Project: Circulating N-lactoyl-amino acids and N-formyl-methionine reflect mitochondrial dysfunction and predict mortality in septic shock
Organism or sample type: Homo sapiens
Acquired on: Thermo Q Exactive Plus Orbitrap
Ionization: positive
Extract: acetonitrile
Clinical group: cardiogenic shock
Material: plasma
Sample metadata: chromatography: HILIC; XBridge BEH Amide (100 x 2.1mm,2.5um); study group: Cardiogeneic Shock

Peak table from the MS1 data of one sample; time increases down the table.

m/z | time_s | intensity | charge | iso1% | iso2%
510.449 | 370 | 8.4e5 | - | - | -
615.912 | 370 | 8.3e5 | - | - | -
738.917 | 370 | 8.1e5 | - | - | -
779.918 | 370 | 8.0e5 | - | - | -
433.036 | 370 | 7.1e5 | - | - | -
105.029 | 370 | 6.4e5 | - | - | -
902.922 | 370 | 5.7e5 | - | - | -
563.933 | 370 | 5.6e5 | - | - | -
78.107 | 370 | 5.4e5 | - | - | -
469.448 | 370 | 5.4e5 | - | - | -
251.952 | 370 | 4.5e5 | - | - | -
563.431 | 370 | 4.4e5 | - | - | -
624.930 | 370 | 4.1e5 | - | - | -
481.931 | 370 | 3.7e5 | - | - | -
187.083 | 370 | 3.5e5 | - | - | -
903.425 | 370 | 3.0e5 | - | - | -
399.927 | 370 | 2.5e5 | - | - | -
967.886 | 370 | 1.6e5 | - | - | -
622.951 | 371 | 1.7e6 | 1 | 15 | -
837.960 | 371 | 1.6e6 | 1 | 25 | -
129.957 | 371 | 1.5e6 | - | - | -
650.494 | 371 | 1.4e6 | - | - | -
907.983 | 371 | 1.3e6 | - | - | -
732.498 | 371 | 1.1e6 | 2 | 51 | -
715.457 | 371 | 1.0e6 | - | - | -
919.963 | 371 | 1.0e6 | 2 | 58 | -
518.966 | 371 | 1.0e6 | - | - | -
960.964 | 371 | 9.8e5 | - | - | -
786.955 | 371 | 9.0e5 | 1 | 19 | -
756.458 | 371 | 7.9e5 | 2 | 73 | -
838.462 | 371 | 7.9e5 | - | - | -
773.499 | 371 | 7.7e5 | - | - | -
75.444 | 371 | 7.7e5 | - | - | -
896.002 | 371 | 7.6e5 | 2 | 54 | -
486.488 | 371 | 6.7e5 | 2 | 44 | -
867.483 | 371 | 6.3e5 | - | - | -
802.019 | 371 | 6.1e5 | - | - | -
727.437 | 371 | 5.8e5 | 2 | 122 | -
879.463 | 371 | 5.8e5 | - | - | -
728.914 | 371 | 5.3e5 | - | - | -
949.485 | 371 | 3.7e5 | - | - | -
638.514 | 371 | 2.8e5 | - | - | -
944.425 | 371 | 2.6e5 | - | - | -
870.937 | 371 | 2.2e5 | - | - | -
518.015 | 371 | 2.0e5 | - | - | -
601.983 | 371 | 1.3e5 | - | - | -
73.551 | 371 | 1.2e5 | - | - | -
539.470 | 372 | 1.8e6 | - | - | -
825.980 | 372 | 1.6e6 | 2 | 51 | -
580.472 | 372 | 1.5e6 | 2 | 37 | -
813.999 | 372 | 1.4e6 | 2 | 61 | -
767.938 | 372 | 1.2e6 | - | - | -
703.476 | 372 | 1.2e6 | - | - | -
704.953 | 372 | 1.2e6 | 1 | 19 | -
744.478 | 372 | 1.1e6 | 2 | 57 | -
720.015 | 372 | 1.0e6 | - | - | -
855.000 | 372 | 9.4e5 | - | - | -
785.479 | 372 | 9.1e5 | - | - | -
931.944 | 372 | 9.0e5 | - | - | -
681.019 | 372 | 9.0e5 | - | - | -
638.012 | 372 | 8.9e5 | - | - | -
128.949 | 372 | 8.9e5 | - | - | -
660.964 | 372 | 8.8e5 | - | - | -
268.852 | 372 | 5.3e5 | - | - | -
961.465 | 372 | 4.8e5 | - | - | -
884.021 | 372 | 4.5e5 | - | - | -
84.556 | 372 | 4.4e5 | - | - | -
292.943 | 372 | 4.3e5 | - | - | -
950.962 | 372 | 3.9e5 | - | - | -
269.049 | 372 | 3.8e5 | - | - | -
278.944 | 372 | 3.2e5 | - | - | -
555.000 | 372 | 3.2e5 | - | - | -
457.467 | 372 | 2.8e5 | - | - | -
598.991 | 372 | 2.5e5 | - | - | -
878.961 | 373 | 1.7e6 | 1 | 13 | -
691.495 | 373 | 1.3e6 | - | - | -
269.018 | 373 | 1.3e6 | - | - | -
849.940 | 373 | 1.1e6 | - | - | -
120.966 | 373 | 1.0e6 | - | - | -
527.991 | 373 | 9.8e5 | - | - | -
797.459 | 373 | 8.5e5 | - | - | -
989.985 | 373 | 6.6e5 | - | - | -
742.967 | 373 | 6.4e5 | - | - | -
679.515 | 373 | 4.8e5 | - | - | -
809.440 | 373 | 4.2e5 | 2 | 146 | -
850.441 | 373 | 3.9e5 | - | - | -
444.985 | 373 | 3.2e5 | - | - | -
810.917 | 373 | 3.2e5 | - | - | -
459.948 | 373 | 2.4e5 | - | - | -
360.946 | 373 | 2.1e5 | - | - | -
272.957 | 373 | 1.9e5 | - | - | -
71.658 | 373 | 1.8e5 | - | - | -
554.942 | 373 | 1.5e5 | - | - | -
574.911 | 374 | 8.9e5 | - | - | -
646.912 | 374 | 5.7e5 | - | - | -
460.924 | 374 | 5.4e5 | - | - | -
545.890 | 374 | 5.3e5 | - | - | -
520.945 | 374 | 3.6e5 | - | - | -
680.874 | 374 | 2.9e5 | - | - | -
803.878 | 374 | 2.2e5 | - | - | -
422.885 | 375 | 1.0e6 | - | - | -
504.888 | 375 | 9.6e5 | - | - | -
356.913 | 375 | 8.3e5 | - | - | -
438.916 | 375 | 7.9e5 | - | - | -
482.906 | 375 | 4.4e5 | - | - | -
378.921 | 375 | 4.4e5 | - | - | -
400.903 | 375 | 4.4e5 | - | - | -
462.903 | 375 | 3.9e5 | - | - | -
522.926 | 375 | 2.3e5 | - | - | -
212.936 | 375 | 2.0e5 | - | - | -
252.954 | 375 | 1.4e5 | - | - | -
146.118 | 376 | 1.4e6 | - | - | -
318.900 | 376 | 1.3e6 | - | - | -
340.882 | 376 | 9.3e5 | - | - | -
171.169 | 376 | 9.2e5 | - | - | -
296.918 | 376 | 8.0e5 | - | - | -
140.068 | 376 | 6.2e5 | - | - | -
402.882 | 376 | 5.2e5 | - | - | -
208.939 | 376 | 3.1e5 | - | - | -
370.999 | 376 | 2.9e5 | - | - | -
76.076 | 376 | 2.3e5 | - | - | -
229.155 | 376 | 1.3e5 | - | - | -
192.074 | 378 | 1.8e6 | 1 | 7 | -
286.101 | 378 | 9.3e5 | - | - | -
225.034 | 378 | 3.0e5 | - | - | -
179.062 | 378 | 2.7e5 | - | - | -
276.144 | 378 | 1.3e5 | - | - | -
421.005 | 379 | 8.6e5 | 1 | 26 | 18
381.079 | 379 | 8.3e5 | - | - | -
244.079 | 379 | 7.8e5 | - | - | -
171.090 | 379 | 4.2e5 | 1 | 10 | -
486.977 | 379 | 3.3e5 | 1 | 29 | 13
463.016 | 379 | 3.3e5 | 1 | 25 | -
126.103 | 379 | 2.6e5 | - | - | -
96.068 | 379 | 2.6e5 | - | - | -
151.048 | 379 | 2.1e5 | - | - | -
95.060 | 379 | 2.1e5 | - | - | -
241.130 | 379 | 1.9e5 | - | - | -
109.076 | 379 | 1.6e5 | - | - | -
152.032 | 379 | 1.4e5 | - | - | -
503.009 | 379 | 1.3e5 | - | - | -
548.978 | 379 | 1.3e5 | - | - | -
82.052 | 379 | 1.0e5 | - | - | -
592.941 | 379 | 9.2e4 | - | - | -
526.970 | 379 | 7.7e4 | - | - | -
673.091 | 380 | 1.8e6 | 1 | 46 | 37
176.103 | 380 | 1.7e6 | 1 | 7 | -
159.076 | 380 | 1.1e6 | 1 | 6 | -
239.064 | 380 | 1.0e6 | - | - | -
695.073 | 380 | 9.7e5 | 1 | 45 | 36
148.060 | 380 | 8.3e5 | - | - | -
443.014 | 380 | 6.3e5 | 1 | 26 | 18
717.055 | 380 | 5.8e5 | 1 | 57 | 36
464.996 | 380 | 4.9e5 | 1 | 24 | -
288.119 | 380 | 4.6e5 | 1 | 14 | -
189.087 | 380 | 4.3e5 | - | - | -
441.034 | 380 | 3.5e5 | 1 | 22 | -
375.005 | 380 | 3.3e5 | - | - | -
143.118 | 380 | 3.1e5 | - | - | -
162.076 | 380 | 3.1e5 | - | - | -
739.036 | 380 | 3.1e5 | - | - | -
217.082 | 380 | 2.8e5 | - | - | -
261.145 | 380 | 2.5e5 | - | - | -
271.090 | 380 | 2.2e5 | - | - | -
261.108 | 380 | 2.0e5 | - | - | -
78.765 | 380 | 1.9e5 | - | - | -
217.155 | 380 | 1.8e5 | - | - | -
120.066 | 380 | 1.8e5 | - | - | -
299.135 | 380 | 1.6e5 | - | - | -
214.032 | 380 | 1.6e5 | - | - | -
367.991 | 380 | 1.5e5 | - | - | -
332.145 | 380 | 1.4e5 | - | - | -
173.092 | 380 | 1.4e5 | - | - | -
197.053 | 380 | 1.3e5 | - | - | -
106.050 | 380 | 1.3e5 | - | - | -
113.071 | 380 | 1.3e5 | - | - | -
219.098 | 380 | 1.2e5 | - | - | -
262.081 | 380 | 1.1e5 | - | - | -
343.124 | 380 | 1.1e5 | - | - | -
144.066 | 380 | 1.0e5 | - | - | -
289.071 | 380 | 1.0e5 | - | - | -
271.078 | 380 | 1.0e5 | - | - | -
288.087 | 380 | 9.2e4 | - | - | -
779.029 | 380 | 9.0e4 | - | - | -
259.061 | 380 | 8.8e4 | - | - | -
159.113 | 381 | 4.7e5 | - | - | -
285.069 | 381 | 4.4e5 | - | - | -
353.023 | 381 | 4.4e5 | - | - | -
165.051 | 381 | 4.0e5 | - | - | -
346.009 | 381 | 3.6e5 | - | - | -
227.064 | 381 | 3.3e5 | - | - | -
222.079 | 381 | 2.7e5 | - | - | -
143.082 | 381 | 2.6e5 | - | - | -
187.071 | 381 | 2.4e5 | - | - | -
109.060 | 381 | 2.3e5 | - | - | -
278.124 | 381 | 2.2e5 | - | - | -
180.087 | 381 | 2.1e5 | - | - | -
131.082 | 381 | 1.9e5 | - | - | -
190.119 | 381 | 1.7e5 | - | - | -
263.088 | 381 | 1.7e5 | - | - | -
312.068 | 381 | 1.5e5 | - | - | -
263.056 | 381 | 1.4e5 | - | - | -
396.987 | 381 | 1.2e5 | - | - | -
156.070 | 381 | 1.2e5 | - | - | -
261.077 | 381 | 1.1e5 | - | - | -
229.050 | 381 | 1.0e5 | - | - | -
161.128 | 381 | 9.0e4 | - | - | -
142.035 | 381 | 8.7e4 | - | - | -
376.142 | 382 | 1.1e6 | - | - | -
155.043 | 382 | 4.7e5 | - | - | -
157.074 | 382 | 2.7e5 | - | - | -
206.114 | 382 | 2.4e5 | - | - | -
379.150 | 382 | 1.9e5 | - | - | -
214.059 | 382 | 1.7e5 | - | - | -
185.032 | 382 | 1.5e5 | - | - | -
212.101 | 382 | 1.3e5 | - | - | -
264.090 | 382 | 1.2e5 | - | - | -
367.121 | 382 | 9.2e4 | - | - | -
570.960 | 382 | 8.9e4 | - | - | -
255.145 | 382 | 7.5e4 | - | - | -
170.085 | 384 | 2.6e5 | - | - | -
129.139 | 384 | 1.1e5 | - | - | -
170.102 | 384 | 7.9e4 | - | - | -
234.918 | 385 | 1.1e6 | - | - | -
263.124 | 385 | 5.5e5 | 1 | 8 | -
170.099 | 385 | 1.8e5 | - | - | -
306.166 | 385 | 8.2e4 | - | - | -
424.864 | 385 | 7.5e4 | - | - | -
274.910 | 386 | 5.0e5 | - | - | -
83.060 | 386 | 2.9e5 | - | - | -
232.129 | 386 | 1.7e5 | - | - | -
81.045 | 386 | 1.0e5 | - | - | -
422.885 | 386 | 7.5e4 | - | - | -
257.074 | 387 | 3.4e5 | - | - | -
189.123 | 387 | 2.9e5 | - | - | -
349.110 | 387 | 2.8e5 | 1 | 17 | -
257.062 | 387 | 1.2e5 | - | - | -
304.150 | 387 | 1.2e5 | - | - | -
279.056 | 387 | 1.1e5 | - | - | -
275.100 | 387 | 8.2e4 | - | - | -
372.190 | 388 | 1.5e6 | - | - | -
124.087 | 388 | 8.4e5 | - | - | -
191.066 | 388 | 3.7e5 | - | - | -
194.033 | 388 | 3.3e5 | - | - | -
359.124 | 388 | 2.5e5 | 1 | 15 | -
360.150 | 388 | 2.4e5 | - | - | -
111.055 | 388 | 2.0e5 | - | - | -
371.187 | 388 | 1.8e5 | - | - | -
399.128 | 388 | 1.2e5 | - | - | -
337.153 | 388 | 1.1e5 | - | - | -
380.875 | 388 | 9.2e4 | - | - | -
213.048 | 388 | 8.8e4 | - | - | -
122.071 | 388 | 8.7e4 | - | - | -
288.004 | 388 | 8.7e4 | - | - | -
386.124 | 388 | 8.5e4 | - | - | -
250.892 | 388 | 8.0e4 | - | - | -
145.097 | 390 | 3.3e5 | - | - | -
118.123 | 390 | 2.7e5 | - | - | -
132.102 | 390 | 2.5e5 | - | - | -
194.118 | 390 | 2.2e5 | - | - | -
188.176 | 390 | 1.8e5 | - | - | -
132.077 | 390 | 1.5e5 | - | - | -
196.118 | 390 | 1.4e5 | - | - | -
108.056 | 390 | 1.3e5 | - | - | -
204.123 | 390 | 1.3e5 | - | - | -
299.135 | 390 | 1.2e5 | - | - | -
175.119 | 390 | 1.0e5 | - | - | -
208.048 | 390 | 9.6e4 | - | - | -
251.100 | 390 | 8.4e4 | - | - | -
90.055 | 390 | 7.8e4 | - | - | -
346.020 | 391 | 8.9e5 | 1 | 9 | -
75.055 | 391 | 3.4e5 | - | - | -
204.913 | 391 | 3.3e5 | - | - | -
365.203 | 391 | 2.2e5 | - | - | -
246.924 | 391 | 2.2e5 | - | - | -
368.002 | 391 | 1.9e5 | - | - | -
136.022 | 391 | 1.4e5 | - | - | -
270.101 | 391 | 7.9e4 | - | - | -
164.921 | 392 | 1.3e6 | - | - | -
298.053 | 392 | 1.1e6 | 1 | 10 | 12
102.055 | 392 | 4.3e5 | - | - | -
320.035 | 392 | 2.2e5 | - | - | -
171.076 | 392 | 2.0e5 | - | - | -
86.060 | 392 | 1.7e5 | - | - | -
298.101 | 392 | 1.5e5 | - | - | -
286.104 | 392 | 1.3e5 | - | - | -
305.146 | 392 | 9.0e4 | - | - | -
219.098 | 392 | 8.6e4 | - | - | -
132.066 | 393 | 1.3e6 | - | - | -
137.983 | 393 | 1.0e6 | - | - | -
364.171 | 393 | 8.0e5 | - | - | -
133.028 | 393 | 5.8e5 | - | - | -
435.017 | 393 | 5.3e5 | 1 | 24 | 14
114.091 | 393 | 5.2e5 | 1 | 7 | -
257.933 | 393 | 4.8e5 | - | - | -
413.035 | 393 | 4.3e5 | 1 | 21 | 17
307.114 | 393 | 4.1e5 | - | - | -
183.965 | 393 | 4.1e5 | - | - | -
240.906 | 393 | 3.6e5 | - | - | -
205.082 | 393 | 3.3e5 | - | - | -
252.977 | 393 | 2.5e5 | - | - | -
114.055 | 393 | 2.3e5 | - | - | -
456.998 | 393 | 2.3e5 | 1 | 30 | 20
144.934 | 393 | 1.9e5 | - | - | -
274.093 | 393 | 1.8e5 | 1 | 29 | -
377.881 | 393 | 1.5e5 | - | - | -
292.102 | 393 | 1.5e5 | - | - | -
617.780 | 393 | 1.0e5 | - | - | -
497.830 | 393 | 1.0e5 | - | - | -
128.071 | 393 | 9.6e4 | - | - | -
146.980 | 393 | 8.8e4 | - | - | -
141.066 | 393 | 8.7e4 | - | - | -
192.106 | 393 | 8.1e4 | - | - | -
205.118 | 394 | 9.9e5 | 1 | 9 | -
382.837 | 394 | 6.9e5 | - | - | -
263.087 | 394 | 4.1e5 | - | - | -
278.862 | 394 | 2.2e5 | - | - | -
134.045 | 394 | 2.0e5 | - | - | -
264.884 | 394 | 2.0e5 | - | - | -
158.913 | 394 | 1.8e5 | - | - | -
144.982 | 394 | 1.5e5 | - | - | -
192.050 | 394 | 1.4e5 | - | - | -
203.103 | 394 | 1.3e5 | - | - | -
146.045 | 394 | 1.2e5 | - | - | -
149.056 | 394 | 1.1e5 | - | - | -
398.812 | 394 | 1.1e5 | - | - | -
554.966 | 394 | 1.1e5 | - | - | -
256.300 | 394 | 1.1e5 | - | - | -
622.736 | 394 | 1.1e5 | - | - | -
123.055 | 394 | 1.0e5 | - | - | -
130.086 | 394 | 9.4e4 | - | - | -
91.054 | 394 | 8.9e4 | - | - | -
674.915 | 394 | 8.2e4 | - | - | -
135.096 | 394 | 7.8e4 | - | - | -
204.087 | 394 | 7.8e4 | - | - | -
348.070 | 394 | 7.6e4 | - | - | -
742.685 | 394 | 7.4e4 | - | - | -
317.056 | 396 | 2.9e5 | 1 | 10 | -
309.129 | 396 | 1.9e5 | 1 | 24 | 26
70.065 | 396 | 1.4e5 | - | - | -
375.187 | 396 | 1.3e5 | - | - | -
121.069 | 396 | 1.2e5 | - | - | -
363.223 | 396 | 1.2e5 | - | - | -
198.089 | 396 | 8.7e4 | - | - | -
230.116 | 396 | 7.7e4 | - | - | -
191.103 | 397 | 8.8e5 | - | - | -
407.214 | 397 | 7.7e5 | - | - | -
84.044 | 397 | 6.4e5 | 1 | 6 | -
129.066 | 397 | 5.7e5 | - | - | -
284.870 | 397 | 3.6e5 | - | - | -
231.098 | 397 | 2.4e5 | - | - | -
306.852 | 397 | 2.2e5 | - | - | -
261.108 | 397 | 1.9e5 | - | - | -
404.819 | 397 | 1.8e5 | - | - | -
350.156 | 397 | 1.3e5 | - | - | -
302.135 | 397 | 1.1e5 | - | - | -
243.098 | 397 | 9.1e4 | - | - | -
214.032 | 397 | 8.1e4 | - | - | -
426.801 | 397 | 7.9e4 | - | - | -
118.086 | 398 | 1.5e6 | 1 | 6 | -
241.130 | 398 | 1.3e6 | 1 | 10 | 5
128.954 | 398 | 1.3e6 | - | - | -
122.081 | 398 | 1.1e6 | - | - | -
147.113 | 398 | 5.9e5 | - | - | -
114.066 | 398 | 5.8e5 | - | - | -
204.111 | 398 | 4.7e5 | - | - | -
88.076 | 398 | 4.4e5 | - | - | -
75.055 | 398 | 4.1e5 | - | - | -
157.061 | 398 | 3.2e5 | - | - | -
132.102 | 398 | 3.0e5 | - | - | -
204.913 | 398 | 2.3e5 | - | - | -
171.090 | 398 | 2.3e5 | - | - | -
233.113 | 398 | 2.1e5 | - | - | -
286.140 | 398 | 1.9e5 | - | - | -
99.055 | 398 | 1.8e5 | - | - | -
365.174 | 398 | 1.8e5 | - | - | -
100.112 | 398 | 1.7e5 | - | - | -
246.924 | 398 | 1.7e5 | - | - | -
180.894 | 398 | 1.7e5 | - | - | -
109.076 | 398 | 1.3e5 | - | - | -
86.096 | 398 | 1.1e5 | - | - | -
96.068 | 398 | 1.0e5 | - | - | -
221.077 | 398 | 9.9e4 | - | - | -
126.103 | 398 | 9.7e4 | - | - | -
136.062 | 398 | 8.9e4 | - | - | -
203.139 | 399 | 5.5e5 | - | - | -
318.129 | 400 | 3.6e5 | - | - | -
86.059 | 400 | 3.0e5 | - | - | -
127.050 | 400 | 1.8e5 | - | - | -
159.076 | 402 | 1.3e6 | - | - | -
143.082 | 402 | 7.6e5 | - | - | -
349.017 | 402 | 6.9e5 | - | - | -
607.157 | 402 | 3.6e5 | - | - | -
78.768 | 402 | 2.5e5 | - | - | -
101.071 | 402 | 2.0e5 | - | - | -
203.103 | 402 | 1.8e5 | - | - | -
217.082 | 402 | 1.5e5 | - | - | -
145.097 | 402 | 1.4e5 | - | - | -
351.151 | 403 | 1.7e6 | - | - | -
645.118 | 403 | 8.3e5 | 1 | 22 | -
